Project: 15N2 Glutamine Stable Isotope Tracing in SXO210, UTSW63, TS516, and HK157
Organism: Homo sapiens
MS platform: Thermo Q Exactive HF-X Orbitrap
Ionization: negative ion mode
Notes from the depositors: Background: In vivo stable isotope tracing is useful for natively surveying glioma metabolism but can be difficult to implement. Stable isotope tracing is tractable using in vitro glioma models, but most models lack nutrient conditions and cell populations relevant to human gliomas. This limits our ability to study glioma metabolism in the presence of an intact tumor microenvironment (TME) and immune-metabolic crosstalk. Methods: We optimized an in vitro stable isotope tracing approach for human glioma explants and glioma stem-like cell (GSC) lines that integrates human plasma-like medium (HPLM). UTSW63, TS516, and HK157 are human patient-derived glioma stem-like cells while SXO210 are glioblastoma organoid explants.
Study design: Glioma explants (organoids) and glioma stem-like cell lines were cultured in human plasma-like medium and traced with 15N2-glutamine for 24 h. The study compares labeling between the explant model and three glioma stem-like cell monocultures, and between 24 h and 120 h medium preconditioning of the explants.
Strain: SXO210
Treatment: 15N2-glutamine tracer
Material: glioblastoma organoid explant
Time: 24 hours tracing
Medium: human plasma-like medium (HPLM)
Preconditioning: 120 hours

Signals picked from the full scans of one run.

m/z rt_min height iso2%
165.011 14.38 1.8e5 -
196.970 14.38 1.6e5 -
118.009 14.38 5.6e4 -
165.015 14.40 9.0e5 -
121.027 14.40 2.0e5 -
119.037 14.40 1.6e5 -
120.972 14.40 1.4e5 -
274.948 14.40 7.3e4 -
237.125 14.40 6.6e4 -
187.098 14.40 6.4e4 -
165.006 14.42 2.6e5 -
165.036 14.42 2.3e5 -
218.986 14.42 7.3e4 -
194.910 14.42 7.1e4 -
550.862 14.42 5.4e4 -
137.996 14.44 1.3e5 -
352.925 14.44 1.1e5 -
122.035 14.44 8.4e4 -
159.066 14.44 8.4e4 -
408.892 14.44 5.8e4 -
406.903 14.46 1.0e6 -
119.038 14.46 1.1e5 -
165.038 14.46 1.1e5 -
138.007 14.46 8.3e4 -
99.009 14.46 7.9e4 -
161.046 14.46 6.8e4 -
155.038 14.46 6.1e4 -
225.208 14.48 1.8e5 -
121.040 14.48 1.1e5 -
340.840 14.48 9.0e4 -
197.958 14.48 5.8e4 -
219.007 14.48 5.5e4 -
318.858 14.50 8.8e5 -
166.054 14.50 5.7e5 -
119.059 14.50 1.5e5 -
115.015 14.50 6.1e4 -
